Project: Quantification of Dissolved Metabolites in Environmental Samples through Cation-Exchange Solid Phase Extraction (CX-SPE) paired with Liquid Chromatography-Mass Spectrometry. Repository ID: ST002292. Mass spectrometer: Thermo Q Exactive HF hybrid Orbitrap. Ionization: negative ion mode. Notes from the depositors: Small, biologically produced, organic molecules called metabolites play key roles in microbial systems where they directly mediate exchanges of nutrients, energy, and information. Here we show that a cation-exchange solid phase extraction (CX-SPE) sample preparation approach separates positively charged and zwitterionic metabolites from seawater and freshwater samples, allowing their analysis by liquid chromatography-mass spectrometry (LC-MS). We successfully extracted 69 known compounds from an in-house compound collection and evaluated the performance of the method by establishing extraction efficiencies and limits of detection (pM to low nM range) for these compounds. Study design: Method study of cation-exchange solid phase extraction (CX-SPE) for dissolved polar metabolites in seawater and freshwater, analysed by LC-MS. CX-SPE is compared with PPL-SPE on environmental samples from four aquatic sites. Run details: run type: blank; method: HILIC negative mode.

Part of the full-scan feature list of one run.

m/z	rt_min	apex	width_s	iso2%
115.920	0.08	2.7e5	5	-
94.029	0.08	2.2e5	5	-
87.019	0.08	2.2e5	16	-
100.003	0.08	2.2e5	4	-
112.039	0.08	2.1e5	6	-
121.029	0.08	2.0e5	3	-
129.018	0.08	1.4e5	7	-
99.008	0.08	1.3e5	4	-
101.023	0.08	1.1e5	4	-
102.019	0.08	9.1e4	6	-
126.019	0.08	8.8e4	13	-
112.003	0.08	7.5e4	12	-
154.062	0.08	6.8e4	14	-
97.028	0.08	5.5e4	4	-
139.039	0.08	4.3e4	3	-
101.982	0.09	1.1e5	5	-
85.003	0.09	7.6e4	5	-
208.044	0.11	2.4e5	4	-
61.116	0.13	1.9e5	28	-
63.991	0.13	8.3e4	6	-
61.027	0.13	8.1e4	23	-
118.941	0.13	6.6e4	11	-
64.969	0.13	6.3e4	7	-
61.004	0.13	4.8e4	19	-
134.046	0.13	3.9e4	9	-
88.003	0.14	2.9e5	11	-
115.003	0.14	2.8e5	23	-
146.072	0.14	2.8e5	13	-
198.078	0.14	2.7e5	13	-
144.056	0.14	2.7e5	12	-
100.039	0.14	2.2e5	91	-
202.073	0.14	2.0e5	12	-
112.998	0.14	1.9e5	31	-
114.019	0.14	1.8e5	15	-
119.060	0.14	1.7e5	12	-
185.083	0.14	1.7e5	13	-
210.079	0.14	1.6e5	12	-
164.082	0.14	1.5e5	11	-
158.046	0.14	1.5e5	8	-
156.056	0.14	1.3e5	14	-
